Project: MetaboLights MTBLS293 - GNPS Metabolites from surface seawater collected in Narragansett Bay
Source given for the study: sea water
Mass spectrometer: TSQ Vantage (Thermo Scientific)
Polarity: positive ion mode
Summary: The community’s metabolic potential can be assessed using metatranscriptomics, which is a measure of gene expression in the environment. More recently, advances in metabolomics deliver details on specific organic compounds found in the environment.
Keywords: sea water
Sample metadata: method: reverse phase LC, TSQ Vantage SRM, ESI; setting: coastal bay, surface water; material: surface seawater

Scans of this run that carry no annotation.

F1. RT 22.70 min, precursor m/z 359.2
mass/charge:
145.0 187.3 236.9 247.3 251.3 273.2 277.2 278.3 299.3 301.4 313.2 315.3 317.5 318.0 323.3 331.3 341.1 359.3
INTENSITY:
0.03 0.02 0.02 0.08 0.05 0.02 0.04 0.04 0.04 0.02 0.03 0.03 0.05 0.12 0.03 0.03 0.34 1.00

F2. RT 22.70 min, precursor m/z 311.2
mass/charge:
135.1 141.2 149.1 185.2 246.1 249.3 251.3 257.2 267.2 269.1 269.8 275.1 278.9 283.2 293.2 294.1 296.4 311.1
INTENSITY:
0.21 0.03 1.00 0.08 0.03 0.03 0.08 0.03 0.03 0.11 0.06 0.05 0.03 0.06 0.42 0.03 0.11 0.33

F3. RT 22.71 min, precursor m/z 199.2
mass/charge:
66.9 81.0 83.0 84.0 94.9 97.0 97.9 111.1 121.1 122.1 129.0 153.1 157.0 158.0 163.2 164.0 181.1 199.2
INTENSITY:
0.06 0.07 0.07 0.14 0.05 0.16 0.09 0.06 0.06 0.07 0.06 0.10 0.08 0.09 0.19 0.05 0.99 1.00

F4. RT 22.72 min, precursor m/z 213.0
mass/charge:
86.1 88.0 94.1 119.0 135.1 157.0 166.9 168.1 170.0 171.1 172.0 177.2 181.1 184.2 185.2 194.2 195.1 213.1
INTENSITY:
0.10 0.23 0.48 0.48 0.16 0.10 0.64 0.13 0.58 0.21 0.12 0.12 0.09 0.10 0.23 0.30 1.00 0.39

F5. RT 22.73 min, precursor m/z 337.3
mass/charge:
165.0 169.2 210.2 217.1 221.1 233.3 269.1 278.9 291.1 294.2 295.2 301.0 303.0 308.9 318.9 319.4 320.4 337.3
INTENSITY:
0.29 0.36 0.34 0.95 0.26 0.34 0.99 0.58 0.43 0.58 0.27 0.49 0.38 0.34 0.89 1.00 0.35 0.41

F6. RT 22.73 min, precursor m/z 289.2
mass/charge:
90.9 189.0 191.3 196.0 215.2 217.0 219.1 220.9 228.3 229.1 245.2 247.2 247.7 252.8 261.1 271.2 272.2 289.3
INTENSITY:
0.20 0.55 0.19 0.28 0.22 0.16 0.22 0.62 0.29 0.43 0.37 0.22 0.17 0.15 0.36 1.00 0.25 0.38

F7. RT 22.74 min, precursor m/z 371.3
mass/charge:
111.0 129.1 147.0 160.9 218.8 221.2 230.3 241.1 259.0 292.3 309.5 311.0 317.2 327.0 329.3 343.3 353.1 371.5
INTENSITY:
0.09 0.41 0.32 0.13 0.09 0.11 0.09 0.32 1.00 0.08 0.12 0.09 0.17 0.09 0.12 0.13 0.43 0.24

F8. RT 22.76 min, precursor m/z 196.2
mass/charge:
81.0 95.0 97.0 109.1 119.3 133.1 135.2 136.1 136.8 149.1 150.2 153.3 154.0 154.8 161.2 175.3 178.2 196.1
INTENSITY:
0.08 0.04 0.08 0.05 0.07 0.07 0.03 0.19 0.19 0.07 0.06 0.16 0.29 1.00 0.16 0.25 0.60 0.37

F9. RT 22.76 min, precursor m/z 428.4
mass/charge:
128.8 210.0 269.1 270.0 280.1 283.4 288.1 297.2 310.7 319.1 322.0 383.1 387.2 392.9 396.4 406.6 410.6 411.4
INTENSITY:
0.89 0.25 0.88 0.73 0.24 0.18 0.36 0.25 0.41 0.27 0.41 0.32 0.50 0.53 0.32 0.24 0.44 1.00

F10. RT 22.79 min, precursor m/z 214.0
mass/charge:
88.1 120.1 136.1 143.9 158.0 163.1 167.1 171.0 171.9 172.8 177.0 179.2 180.8 185.0 186.2 195.1 196.2 214.1
INTENSITY:
0.18 0.13 0.12 0.18 0.18 0.13 0.20 0.33 0.24 0.89 0.28 0.10 0.15 0.17 0.22 0.69 0.71 1.00

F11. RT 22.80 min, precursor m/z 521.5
mass/charge:
337.0 360.2 391.2 405.1 416.2 427.1 431.7 441.2 453.2 472.0 474.9 476.1 481.5 493.5 503.3 504.1 504.7
INTENSITY:
0.20 0.36 0.24 0.39 1.00 0.31 0.37 0.04 0.23 0.16 0.38 0.08 0.05 0.07 1.00 0.52 0.08

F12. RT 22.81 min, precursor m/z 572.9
mass/charge:
232.0 256.1 317.0 318.0 318.8 416.2 421.9 489.5 490.8 501.0 523.3 553.9 555.4 563.3
INTENSITY:
0.05 0.06 0.20 0.11 1.00 0.04 0.04 0.05 0.02 0.02 0.09 0.02 0.04 0.02

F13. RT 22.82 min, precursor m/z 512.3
mass/charge:
200.1 227.6 246.3 289.5 311.8 326.4 394.8 400.3 414.2 428.9 430.5 434.3 452.0 471.4 494.1 495.3 497.4 503.4
INTENSITY:
0.36 0.18 0.20 0.61 0.14 0.26 0.20 0.30 0.41 0.69 0.82 0.26 0.22 0.28 1.00 0.84 0.32 0.17

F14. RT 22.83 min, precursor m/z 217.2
mass/charge:
80.9 111.2 127.1 133.0 144.8 155.1 157.2 159.2 161.0 172.9 175.1 175.9 185.0 189.0 196.3 199.1 202.4 217.1
INTENSITY:
0.16 0.28 0.20 0.21 0.25 0.17 0.61 0.19 0.47 0.16 0.77 0.62 0.65 0.25 0.94 0.71 0.31 1.00

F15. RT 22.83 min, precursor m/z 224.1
mass/charge:
78.9 93.0 120.9 151.1 164.2 165.0 167.1 176.9 178.0 181.6 182.9 195.3 203.5 206.2 208.0 212.8 215.3 224.2
INTENSITY:
0.04 0.04 0.03 0.03 0.03 0.23 0.03 0.08 0.51 0.03 1.00 0.07 0.05 0.09 0.04 0.06 0.05 0.11

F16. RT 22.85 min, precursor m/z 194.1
mass/charge:
57.8 99.9 109.1 121.0 135.0 136.2 138.0 147.9 149.1 151.1 152.9 159.0 166.0 172.8 176.0 177.1 179.0 194.2
INTENSITY:
0.13 0.03 0.02 0.03 0.53 0.02 0.03 0.07 0.03 0.04 1.00 0.04 0.30 0.07 0.06 0.06 0.06 0.25

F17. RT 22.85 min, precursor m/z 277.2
mass/charge:
170.1 173.2 175.2 191.0 203.2 207.2 218.2 221.0 235.2 235.7 241.2 245.2 248.3 249.0 259.1 261.9 263.0 277.0
INTENSITY:
0.17 0.48 0.20 0.98 0.19 0.19 0.21 0.45 0.36 0.50 0.22 0.20 0.22 0.21 1.00 0.22 0.22 0.98

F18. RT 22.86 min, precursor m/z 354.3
mass/charge:
102.9 126.0 175.1 175.9 227.4 231.0 299.2 300.2 309.3 313.1 313.7 314.4 318.8 337.1 337.8 340.4 347.1 354.3
INTENSITY:
0.43 0.14 1.00 0.26 0.12 0.12 0.21 0.13 0.19 0.22 0.73 0.18 0.38 0.71 0.47 0.28 0.16 0.73

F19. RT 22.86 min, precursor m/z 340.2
mass/charge:
106.9 135.1 206.1 210.2 217.2 234.2 246.2 258.3 260.2 298.2 311.3 312.1 321.5 322.4 325.1 327.3 328.4 340.4
INTENSITY:
0.09 1.00 0.19 0.08 0.06 0.09 0.06 0.08 0.07 0.09 0.06 0.06 0.06 0.21 0.07 0.08 0.12 0.41

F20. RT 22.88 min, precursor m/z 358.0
mass/charge:
137.1 216.4 245.1 246.1 271.0 301.2 301.7 312.4 316.3 316.8 337.3 339.0 339.6 340.2 341.1 343.1 358.4
INTENSITY:
0.03 0.03 0.02 0.03 0.02 0.18 0.04 0.04 0.02 1.00 0.02 0.37 0.03 0.06 0.05 0.02 0.46

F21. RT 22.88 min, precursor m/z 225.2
mass/charge:
99.9 105.1 119.0 120.0 122.0 152.9 166.1 179.0 183.0 183.9 189.1 196.7 197.3 207.2 208.0 210.0 216.0 225.1
INTENSITY:
1.00 0.07 0.07 0.10 0.07 0.10 0.14 0.30 0.07 0.60 0.18 0.08 0.21 0.41 0.08 0.15 0.09 0.23

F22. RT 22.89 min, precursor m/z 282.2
mass/charge:
134.0 170.2 180.2 200.1 209.9 210.4 211.1 212.2 224.2 232.0 238.1 239.2 240.4 264.1 265.2 266.4 267.3 282.2
INTENSITY:
0.50 0.11 0.05 0.10 0.15 0.05 0.17 0.05 0.08 0.05 0.04 0.07 0.05 0.19 0.14 0.04 0.07 1.00

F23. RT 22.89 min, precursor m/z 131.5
mass/charge:
74.1 74.9 86.2 89.8 102.1 102.9 110.0 110.5 111.1 112.8 114.0 117.1 119.4
INTENSITY:
0.13 0.05 0.08 0.05 0.05 0.05 0.08 1.00 0.26 0.17 0.25 0.06 0.57

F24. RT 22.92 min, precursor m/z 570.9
mass/charge:
183.3 316.9 317.9 319.1 345.0 360.3 383.1 429.3 471.2 512.5 535.3 553.2
INTENSITY:
0.04 1.00 0.57 0.09 0.03 0.08 0.02 0.03 0.15 0.05 0.04 0.04

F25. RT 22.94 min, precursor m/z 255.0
mass/charge:
87.9 121.1 123.0 130.2 149.1 155.1 185.1 194.2 195.0 211.1 212.1 213.1 214.2 219.0 236.0 237.1 242.9 255.3
INTENSITY:
1.00 0.05 0.05 0.09 0.05 0.05 0.05 0.05 0.07 0.08 0.05 0.10 0.06 0.06 0.07 0.40 0.04 0.13

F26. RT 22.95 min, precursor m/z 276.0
mass/charge:
105.0 107.0 142.8 148.1 168.9 169.9 197.0 201.1 201.9 214.3 220.1 234.7 240.0 258.1 259.3 261.2 275.7 276.2
INTENSITY:
0.28 0.07 0.24 0.09 0.10 0.51 0.48 0.26 0.17 0.09 0.12 1.00 0.11 0.63 0.18 0.23 0.11 0.48

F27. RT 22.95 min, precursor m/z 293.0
mass/charge:
101.2 143.2 168.9 180.2 191.1 193.4 207.0 219.3 220.2 224.3 241.3 243.2 250.9 251.9 257.3 274.4 275.2 293.2
INTENSITY:
0.05 0.07 0.04 0.05 0.08 0.06 0.04 1.00 0.23 0.04 0.11 0.13 0.14 0.09 0.05 0.10 0.51 0.31

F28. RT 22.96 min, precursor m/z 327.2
mass/charge:
111.2 160.9 181.0 191.0 213.2 215.1 228.3 233.3 241.3 245.3 248.9 251.0 268.2 268.8 291.0 295.0 309.2 327.1
INTENSITY:
0.13 0.08 0.04 0.07 0.05 0.08 0.13 0.14 0.05 0.05 0.12 0.05 0.04 0.05 0.07 0.27 0.65 1.00

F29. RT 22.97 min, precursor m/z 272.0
mass/charge:
213.3 226.0 226.9 231.0 239.9 243.9 254.1 255.1 256.9 272.0
INTENSITY:
0.02 0.05 0.17 0.04 0.02 1.00 0.09 0.04 0.08 0.12

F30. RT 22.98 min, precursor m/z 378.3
mass/charge:
145.0 202.3 216.7 233.0 256.0 258.8 276.2 278.5 280.2 282.2 288.8 292.0 317.7 334.4 360.2 361.0 362.0 378.4
INTENSITY:
0.08 0.06 0.13 0.07 0.06 0.08 0.10 0.10 0.06 0.05 0.09 0.08 0.05 0.05 0.14 1.00 0.10 0.61

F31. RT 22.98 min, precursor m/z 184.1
mass/charge:
92.0 102.0 103.7 105.8 106.3 107.1 124.7 126.1 142.0 143.0 156.1 160.9 163.1 163.7 165.9 169.2 175.2 184.1
INTENSITY:
0.21 0.44 0.05 0.17 0.04 0.07 0.08 0.06 0.12 0.75 0.18 0.06 0.19 0.07 0.22 0.13 0.05 1.00

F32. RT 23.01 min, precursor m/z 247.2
mass/charge:
83.0 104.9 124.1 125.0 140.2 164.0 169.0 189.1 197.1 202.1 205.1 206.1 211.0 225.9 229.2 230.1 234.2 247.2
INTENSITY:
0.07 1.00 0.14 0.10 0.03 0.08 0.13 0.10 0.04 0.03 0.12 0.03 0.06 0.08 0.19 0.06 0.03 0.17

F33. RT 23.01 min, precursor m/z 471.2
mass/charge:
192.0 217.9 233.9 243.3 293.0 317.8 327.8 375.0 412.4 413.3 425.5 427.2 430.0 435.0 436.3 453.3 463.2 471.3
INTENSITY:
0.05 0.59 0.03 0.05 0.19 0.05 0.08 0.06 0.07 0.15 0.19 0.07 1.00 0.06 0.08 0.19 0.27 0.12

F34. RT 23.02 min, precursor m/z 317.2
mass/charge:
123.1 131.2 182.8 185.1 205.0 211.1 235.0 239.1 249.3 257.1 263.2 268.1 271.3 275.0 276.0 299.1 300.1 317.2
INTENSITY:
0.10 0.16 0.10 0.10 0.09 0.14 0.18 0.10 0.14 0.19 0.12 0.12 0.61 0.12 0.14 1.00 0.07 0.71

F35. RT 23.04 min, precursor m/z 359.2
mass/charge:
191.1 198.2 225.1 251.3 265.1 276.2 277.2 278.2 288.3 291.3 317.9 328.2 336.7 340.3 341.3 342.3 343.4 359.3
INTENSITY:
0.03 0.02 0.02 0.05 0.02 0.04 0.04 0.02 0.02 0.03 0.11 0.02 0.02 0.02 0.33 0.05 0.02 1.00

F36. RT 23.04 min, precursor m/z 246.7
mass/charge:
105.0 124.1 164.0 171.2 174.3 187.2 191.2 203.1 204.2 205.1 206.2 213.9 220.3 226.0 228.3 229.1 235.1 237.4
INTENSITY:
0.85 0.36 0.56 0.28 0.34 0.74 0.22 0.23 0.34 0.68 0.25 0.26 0.26 0.54 1.00 0.29 0.28 0.34

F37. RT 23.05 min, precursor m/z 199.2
mass/charge:
69.0 80.9 83.0 94.0 95.0 97.0 97.8 107.1 108.0 111.1 123.0 136.1 153.0 157.1 158.0 163.2 181.0 199.1
INTENSITY:
0.06 0.11 0.11 0.05 0.08 0.18 0.05 0.06 0.05 0.07 0.10 0.05 0.08 0.13 0.14 0.06 0.50 1.00

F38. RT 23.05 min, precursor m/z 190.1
mass/charge:
77.0 80.9 90.0 115.0 118.0 134.1 144.2 145.1 147.0 149.0 158.1 161.9 169.3 172.3 173.0 177.9 190.1
INTENSITY:
0.03 0.09 0.03 0.13 0.03 0.07 0.03 0.08 0.03 1.00 0.15 0.16 0.40 0.42 0.19 0.04 0.75

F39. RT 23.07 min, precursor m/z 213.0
mass/charge:
94.1 95.0 117.1 118.9 131.0 139.0 157.2 158.9 166.9 170.2 171.2 171.9 177.1 185.1 192.4 195.1 201.1 213.1
INTENSITY:
0.10 0.06 0.06 0.33 0.08 0.06 0.06 0.07 0.56 0.50 0.11 0.18 0.21 0.26 0.17 1.00 0.12 0.41

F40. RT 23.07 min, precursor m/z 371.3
mass/charge:
111.0 129.0 147.0 216.4 220.2 232.1 241.0 249.0 259.0 284.4 299.2 314.2 315.3 325.2 334.9 353.3 357.2 371.4
INTENSITY:
0.10 0.47 0.38 0.08 0.22 0.09 0.19 0.09 1.00 0.09 0.10 0.13 0.20 0.18 0.10 0.39 0.13 0.38

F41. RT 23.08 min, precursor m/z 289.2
mass/charge:
210.0 217.0 221.0 225.2 229.1 231.1 242.9 244.1 245.0 247.0 247.9 258.1 271.1 271.9 277.0 279.6 280.7 289.1
INTENSITY:
0.12 0.13 0.63 0.09 0.18 0.13 0.21 0.10 0.11 0.26 0.45 0.09 1.00 0.30 0.21 0.14 0.10 0.91

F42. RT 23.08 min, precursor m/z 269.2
mass/charge:
106.9 109.1 123.0 134.9 137.0 151.1 155.0 167.2 178.9 209.1 210.9 217.3 219.2 232.8 237.2 251.0 252.1 269.2
INTENSITY:
0.72 0.13 0.16 0.05 0.08 0.05 0.56 0.04 0.15 0.10 0.04 0.05 0.13 0.05 0.31 1.00 0.06 0.22

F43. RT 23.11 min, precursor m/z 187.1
mass/charge:
61.0 87.0 88.0 96.9 114.7 125.1 127.0 131.0 143.0 145.1 145.9 154.9 157.9 159.2 164.0 168.1 169.0 187.0
INTENSITY:
0.11 0.09 0.64 0.13 0.23 0.25 0.11 0.24 0.54 0.50 1.00 0.40 0.16 0.46 0.12 0.12 0.55 0.39

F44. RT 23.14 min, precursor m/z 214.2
mass/charge:
85.0 87.9 102.1 130.1 158.1 164.1 171.2 172.9 185.4 196.1 197.1 214.1
INTENSITY:
0.02 0.03 0.02 0.50 0.21 0.01 0.02 0.21 0.02 0.07 0.01 1.00

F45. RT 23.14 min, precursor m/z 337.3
mass/charge:
175.1 182.9 191.1 197.2 200.1 210.3 228.2 259.2 263.1 267.3 279.1 287.6 290.9 295.2 296.1 315.7 319.3 337.0
INTENSITY:
0.22 0.31 0.16 0.21 0.12 0.09 0.14 0.50 0.16 0.11 0.12 0.10 0.11 0.56 0.41 0.16 1.00 0.31

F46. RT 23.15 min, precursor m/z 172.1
mass/charge:
60.0 72.0 88.9 89.9 99.1 116.2 125.8 128.3 130.1 131.0 142.2 150.9 151.6 154.1 155.0 160.9 163.1 172.2
INTENSITY:
0.04 0.05 0.18 0.13 0.03 0.13 0.06 0.02 0.27 0.18 0.03 0.09 0.09 0.12 0.12 0.03 0.03 1.00

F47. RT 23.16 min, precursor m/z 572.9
mass/charge:
316.9 318.0 318.9 347.3 359.8 386.3 396.4 409.3 413.3 432.9 505.2 527.1 528.3 545.3 553.7 555.3 572.6
INTENSITY:
0.27 0.16 1.00 0.02 0.04 0.02 0.03 0.03 0.04 0.02 0.04 0.02 0.05 0.04 0.04 0.09 0.03

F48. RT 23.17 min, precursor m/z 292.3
mass/charge:
200.3 208.1 214.1 219.1 233.1 246.2 247.3 250.7 254.8 256.2 263.8 264.4 274.2 276.1 282.9 292.1
INTENSITY:
0.03 0.05 0.05 1.00 0.04 0.03 0.03 0.03 0.02 0.03 0.02 0.02 0.05 0.02 0.02 0.20

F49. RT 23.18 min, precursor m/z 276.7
mass/charge:
121.0 160.2 170.0 173.0 194.0 195.2 208.2 216.1 219.1 227.2 231.0 234.3 235.1 249.0 258.1 259.2 261.2 263.8
INTENSITY:
0.21 0.19 0.46 0.39 0.44 0.35 0.18 0.24 0.26 0.24 1.00 0.54 0.65 0.40 0.89 0.44 0.48 0.47

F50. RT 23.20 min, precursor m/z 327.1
mass/charge:
153.1 154.1 172.0 215.0 216.0 216.9 229.1 230.1 233.0 234.0 252.1 270.0 286.2 286.9 292.1 309.2 310.2 327.2
INTENSITY:
0.18 0.21 0.17 0.37 0.96 0.09 0.50 0.50 0.54 1.00 0.33 0.11 0.10 0.10 0.20 0.29 0.36 0.67

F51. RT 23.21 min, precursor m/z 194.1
mass/charge:
57.8 90.8 99.9 123.2 134.9 150.1 151.1 152.0 152.8 166.0 170.8 176.2 177.1 179.1 194.1
INTENSITY:
0.11 0.06 0.06 0.06 0.81 0.02 0.06 0.06 1.00 0.32 0.04 0.15 0.09 0.14 0.30

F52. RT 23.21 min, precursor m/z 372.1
mass/charge:
129.0 147.1 147.9 231.2 240.4 241.9 259.1 259.8 265.5 283.3 295.2 298.1 327.2 330.8 353.3 354.3 362.2 372.5
INTENSITY:
0.27 0.39 0.11 0.15 0.22 0.14 0.91 0.26 0.11 0.10 0.32 0.21 1.00 0.19 0.16 0.27 0.30 0.81

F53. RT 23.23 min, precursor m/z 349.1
mass/charge:
148.9 171.2 177.0 222.3 231.1 239.1 248.1 252.4 267.2 275.7 289.3 297.1 306.9 321.2 330.4 331.1 332.3 349.1
INTENSITY:
0.20 0.30 0.18 0.18 0.69 0.33 0.17 0.26 0.22 0.16 0.30 0.38 0.19 0.16 0.37 1.00 0.16 0.62

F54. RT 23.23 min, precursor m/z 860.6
mass/charge:
534.7 678.2 724.2 742.5 802.8 824.5 850.7
INTENSITY:
0.67 0.09 0.56 0.68 1.00 0.26 0.83

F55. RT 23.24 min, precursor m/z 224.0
mass/charge:
93.0 99.8 164.1 165.0 177.0 178.0 181.2 182.0 182.8 195.9 203.5 205.2 207.1 208.0 209.1 212.4 215.2 224.0
INTENSITY:
0.07 0.04 0.04 0.24 0.46 0.38 0.10 0.10 1.00 0.06 0.28 0.14 0.07 0.06 0.04 0.10 0.10 0.12

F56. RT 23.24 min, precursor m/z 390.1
mass/charge:
182.2 189.0 210.9 213.2 234.3 275.1 285.2 308.3 317.1 322.3 330.9 331.5 337.2 361.9 366.4 371.2 372.1 390.4
INTENSITY:
0.23 0.07 0.08 0.09 0.11 0.12 0.09 0.20 0.15 0.07 0.08 0.14 0.15 0.10 0.12 0.26 0.21 1.00

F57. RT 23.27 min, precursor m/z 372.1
mass/charge:
169.1 175.1 215.1 233.3 237.2 258.0 260.1 293.4 316.4 317.2 327.2 327.9 330.1 331.5 340.2 354.2 355.0 372.5
INTENSITY:
0.08 0.06 0.07 0.06 0.08 0.07 0.13 0.14 0.06 0.08 0.10 0.25 0.06 0.06 0.14 0.13 0.29 1.00

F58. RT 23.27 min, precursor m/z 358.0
mass/charge:
105.2 159.2 177.3 209.3 270.4 289.3 301.2 302.2 311.1 312.1 314.0 316.9 327.2 339.2 340.4 341.2 342.4 358.3
INTENSITY:
0.03 0.03 0.03 0.02 0.02 0.03 0.16 0.10 0.03 0.03 0.03 1.00 0.29 0.18 0.11 0.02 0.02 0.39

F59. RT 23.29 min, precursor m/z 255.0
mass/charge:
87.9 100.0 130.1 155.3 156.0 172.3 185.0 198.0 211.2 213.0 219.2 221.9 227.5 234.1 236.1 237.2 239.4 255.4
INTENSITY:
0.71 0.04 1.00 0.04 0.22 0.04 0.04 0.06 0.05 0.08 0.03 0.03 0.04 0.09 0.03 0.15 0.03 0.08

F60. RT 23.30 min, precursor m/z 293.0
mass/charge:
149.2 201.2 203.4 204.2 219.1 220.1 243.4 247.1 250.4 251.1 252.0 261.0 264.1 265.1 274.2 275.1 278.2 293.3
INTENSITY:
0.09 0.12 0.08 0.09 1.00 0.33 0.15 0.10 0.18 0.30 0.11 0.15 0.08 0.09 0.21 0.51 0.12 0.40
